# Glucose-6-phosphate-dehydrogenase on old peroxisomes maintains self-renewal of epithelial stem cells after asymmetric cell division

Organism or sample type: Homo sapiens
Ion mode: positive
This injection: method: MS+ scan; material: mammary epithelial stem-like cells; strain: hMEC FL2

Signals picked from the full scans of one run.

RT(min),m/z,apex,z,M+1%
8.00,420.200,2.7e3,-,-
8.14,548.400,4.7e3,-,-
8.41,430.400,3.3e3,-,-
8.47,702.400,3.4e3,-,-
9.09,484.400,3.6e3,-,-
9.46,678.400,1.3e4,-,-
9.66,760.400,8.3e3,-,-
9.93,688.400,1.9e4,-,-
12.64,610.100,4.1e4,-,-
12.85,680.400,1.8e5,1,35
14.81,680.400,1.6e4,-,-
15.22,835.700,1.6e4,-,-
15.39,759.200,1.9e4,-,-
16.48,647.400,7.1e4,1,49
16.48,814.700,9.3e3,-,-
16.71,680.400,3.8e3,-,-
16.75,832.200,1.5e4,-,-
17.05,815.700,5.0e4,-,-
17.22,816.700,1.7e4,-,-
17.39,870.700,2.5e3,-,-
18.10,908.200,7.8e3,-,-
18.14,906.200,1.3e4,-,-
18.17,681.400,2.2e3,-,-
18.48,709.700,5.8e3,1,49
19.19,898.700,1.7e3,-,-
19.43,983.200,4.9e3,-,-
20.17,680.400,7.9e3,-,-
20.37,722.400,4.6e3,-,-
20.48,880.700,6.8e4,-,-
20.61,681.400,4.1e3,-,-
20.61,792.700,3.6e3,-,-
20.92,680.400,7.0e3,-,-
20.98,900.700,3.6e3,-,-
21.05,820.700,3.5e4,1,39
21.09,846.700,2.9e4,-,-
21.19,873.700,4.4e3,-,-
21.39,831.700,2.6e5,-,-
21.39,823.700,3.4e4,-,-
21.39,834.700,2.1e4,-,-
21.43,830.800,7.3e5,-,-
21.43,871.800,1.9e5,1,51
21.43,828.700,1.1e5,-,-
21.43,822.700,3.8e4,-,-
21.46,829.700,9.4e5,-,-
21.46,874.700,1.0e5,-,-
21.49,875.800,3.4e4,-,-
21.49,849.700,3.2e4,-,-
21.73,850.700,1.3e5,-,-
21.76,876.800,1.7e5,1,78
21.76,902.800,1.2e5,-,-
21.93,852.800,6.1e4,-,-
21.93,879.800,5.8e4,1,49
21.97,878.700,1.7e5,-,-
21.97,904.800,1.3e5,1,92
22.14,932.800,4.0e4,1,87
22.17,907.800,4.8e4,-,-
22.17,906.800,4.5e4,-,-
22.20,829.700,1.3e4,-,-
22.27,934.900,9.0e3,-,-
22.34,909.800,2.9e4,-,-
22.37,908.800,2.0e4,-,-
22.41,680.400,1.2e4,-,-
22.48,989.900,2.0e4,-,-
22.51,988.900,1.3e4,-,-
22.51,962.900,1.1e4,-,-
22.65,990.900,1.4e4,-,-
22.65,964.900,2.9e3,-,-
22.71,829.800,2.5e3,-,-
22.78,681.400,3.2e3,-,-
23.12,422.200,1.7e3,-,-
23.19,419.200,1.7e3,-,-
23.22,548.400,1.9e3,-,-
23.46,681.400,4.1e3,-,-
23.76,402.200,1.8e3,-,-
23.80,722.400,3.2e3,-,-
23.87,427.200,1.7e3,-,-
23.90,680.400,6.0e3,-,-
23.90,408.200,5.1e3,-,-
23.90,553.400,2.2e3,-,-
24.10,681.400,2.3e3,-,-
24.41,663.400,1.9e3,-,-
24.82,681.400,2.9e3,-,-
24.92,408.200,3.5e3,-,-
25.05,548.400,1.6e3,-,-
25.15,722.400,2.6e3,-,-
25.36,681.400,3.5e3,-,-
25.49,680.400,5.6e3,-,-
25.59,450.400,2.7e3,-,-
25.76,430.400,4.0e3,-,-
26.10,722.400,3.0e3,-,-
26.24,723.400,2.0e3,-,-
26.61,406.000,1.6e3,-,-
26.61,446.900,1.5e3,-,-
26.61,680.400,1.4e3,-,-
26.88,405.900,1.1e3,-,-
26.92,419.000,1.1e3,-,-
27.26,409.100,1.3e3,-,-
27.53,450.400,2.3e3,-,-
27.90,430.400,2.3e3,-,-
29.22,430.400,1.6e3,-,-
29.97,410.000,9.2e2,-,-
30.65,402.200,8.0e2,-,-
30.75,450.400,1.0e3,-,-
30.88,403.100,1.2e3,-,-
